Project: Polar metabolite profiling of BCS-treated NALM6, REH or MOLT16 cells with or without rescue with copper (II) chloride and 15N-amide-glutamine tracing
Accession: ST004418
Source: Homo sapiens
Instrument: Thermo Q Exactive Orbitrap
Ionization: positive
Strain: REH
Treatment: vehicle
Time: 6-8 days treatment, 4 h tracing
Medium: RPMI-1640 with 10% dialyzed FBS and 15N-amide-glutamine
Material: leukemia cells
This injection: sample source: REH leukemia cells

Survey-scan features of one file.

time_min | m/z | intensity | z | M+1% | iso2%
14.59 | 118.086 | 1.3e6 | - | - | -
14.61 | 175.119 | 6.2e7 | - | - | -
14.66 | 176.117 | 9.1e5 | 1 | 7 | -
14.69 | 185.127 | 2.5e7 | - | - | -
14.69 | 176.122 | 4.2e6 | 1 | 2 | -
14.69 | 184.124 | 1.1e6 | - | - | -
15.79 | 118.086 | 1.2e6 | - | - | -
17.18 | 176.103 | 8.8e5 | 1 | 6 | -
17.41 | 163.072 | 1.7e6 | 1 | 5 | -
17.72 | 128.954 | 1.3e6 | - | - | -
17.95 | 165.087 | 2.0e6 | - | - | -
18.01 | 128.954 | 1.7e6 | - | - | -
18.80 | 128.946 | 1.0e6 | - | - | -
18.83 | 130.958 | 1.3e6 | - | - | -
18.83 | 74.096 | 1.2e6 | - | - | -
18.85 | 146.165 | 1.4e6 | 1 | 8 | -
18.87 | 128.948 | 2.3e6 | - | - | -
18.90 | 158.165 | 2.5e6 | 1 | 12 | -
18.97 | 236.921 | 2.0e6 | - | - | -
18.97 | 128.914 | 1.5e6 | - | - | -
18.99 | 128.948 | 4.0e6 | - | - | -
18.99 | 130.958 | 3.5e6 | - | - | -
18.99 | 212.936 | 3.2e6 | - | - | -
18.99 | 804.754 | 2.1e6 | - | - | -
18.99 | 128.960 | 2.1e6 | - | - | -
18.99 | 128.992 | 1.6e6 | - | - | -
19.02 | 252.928 | 5.1e6 | - | - | -
19.02 | 720.771 | 3.3e6 | - | - | -
19.02 | 782.770 | 3.0e6 | 1 | 12 | -
19.02 | 643.836 | 2.0e6 | - | - | -
19.02 | 758.814 | 1.5e6 | - | - | -
19.02 | 358.917 | 1.4e6 | - | - | -
19.02 | 791.788 | 1.4e6 | - | - | -
19.02 | 466.840 | 1.3e6 | - | - | -
19.02 | 541.820 | 1.1e6 | - | - | -
19.02 | 539.848 | 1.1e6 | - | - | -
19.02 | 605.791 | 1.1e6 | - | - | -
19.02 | 550.839 | 9.7e5 | - | - | -
19.02 | 234.908 | 9.6e5 | - | - | -
19.02 | 875.770 | 9.3e5 | - | - | -
